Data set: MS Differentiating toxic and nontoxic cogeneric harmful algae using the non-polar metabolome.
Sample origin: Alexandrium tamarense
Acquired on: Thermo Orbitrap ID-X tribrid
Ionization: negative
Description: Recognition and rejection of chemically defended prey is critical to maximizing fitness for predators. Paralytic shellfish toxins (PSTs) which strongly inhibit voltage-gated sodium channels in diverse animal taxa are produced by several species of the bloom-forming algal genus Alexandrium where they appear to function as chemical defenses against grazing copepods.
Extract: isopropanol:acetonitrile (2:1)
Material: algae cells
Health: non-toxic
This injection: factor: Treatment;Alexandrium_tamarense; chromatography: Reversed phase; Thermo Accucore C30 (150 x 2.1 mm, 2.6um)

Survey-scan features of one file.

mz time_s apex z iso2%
635.214 88 2.6e5 1 -
558.327 88 1.9e5 1 -
1067.580 88 1.6e5 1 -
674.129 88 1.5e5 - -
323.168 88 1.4e5 - -
672.133 88 1.3e5 - -
439.190 88 1.1e5 - -
312.168 88 1.0e5 - -
469.237 88 8.2e4 - -
1016.617 89 1.5e5 1 -
805.326 89 1.1e5 - -
477.323 89 1.0e5 - -
395.259 89 1.1e5 - -
568.963 89 1.1e5 - -
638.254 89 9.7e4 - -
313.173 89 8.6e4 - -
508.314 90 1.2e5 - -
665.041 90 8.2e4 - -
824.471 90 4.3e5 1 -
557.352 90 1.3e5 - -
773.507 90 1.3e5 - -
673.279 90 1.1e5 - -
551.195 90 9.4e4 - -
580.349 91 4.6e5 1 -
512.296 91 1.3e5 - -
497.309 91 1.0e5 - -
721.365 91 1.0e5 1 -
379.156 91 1.0e5 - -
653.318 91 8.3e4 - -
283.001 91 8.0e4 - -
289.181 91 5.2e5 1 -
548.273 91 4.9e5 1 33
549.266 91 4.7e5 1 -
574.286 91 2.7e5 1 -
705.584 91 2.1e5 - -
703.587 91 1.8e5 - -
751.406 91 1.6e5 1 -
707.582 91 1.2e5 - -
653.382 91 1.1e5 - -
821.473 91 1.1e5 - -
701.589 91 9.8e4 - -
412.226 91 9.5e4 - -
556.348 92 4.1e5 - -
837.483 92 1.1e5 - -
643.289 92 1.1e5 1 -
383.280 92 1.0e5 - -
623.344 92 8.0e4 - -
747.281 93 3.3e5 1 -
1053.047 93 2.5e5 1 -
671.349 93 2.4e5 1 -
872.536 93 1.7e5 1 31
536.233 93 1.5e5 - -
291.161 93 1.4e5 - -
376.249 93 1.3e5 - -
688.425 93 1.1e5 1 -
300.992 93 8.5e4 - -
654.313 93 8.3e4 - -
511.292 93 3.8e5 - -
1055.045 93 3.6e5 1 71
628.287 93 3.1e5 - -
633.303 93 2.8e5 1 -
422.255 93 2.4e5 1 -
1118.664 93 2.2e5 1 37
899.475 93 1.8e5 1 -
1069.596 93 1.6e5 1 -
623.275 93 9.3e4 - -
601.029 93 8.5e4 - -
422.230 93 8.3e4 - -
1018.632 94 4.0e5 1 -
772.504 94 3.4e5 - -
1025.479 94 2.7e5 1 18
1004.081 94 1.8e5 1 -
490.243 94 1.7e5 1 -
1217.860 94 1.3e5 1 -
701.291 94 1.1e5 - -
401.255 94 8.5e4 - -
446.313 94 5.2e5 1 -
496.306 94 3.2e5 - -
353.233 94 3.0e5 1 -
967.669 94 2.2e5 1 -
413.270 94 1.9e5 - -
933.434 94 1.5e5 - -
1002.084 94 1.4e5 - -
941.660 95 4.9e5 1 30
951.689 95 2.3e5 1 -
498.303 95 9.7e4 - -
618.960 95 8.1e4 - -
1065.667 95 2.0e5 1 26
574.320 95 1.7e5 1 -
1006.080 95 1.1e5 - -
620.313 95 9.5e4 - -
881.418 95 8.1e4 1 -
463.216 96 2.3e5 1 -
1019.677 96 8.8e4 1 -
641.189 96 8.1e4 - -
353.200 96 4.8e5 1 -
359.222 96 1.7e5 1 -
1067.701 97 3.0e5 1 36
1104.113 97 1.6e5 1 79
1102.115 97 1.3e5 1 -
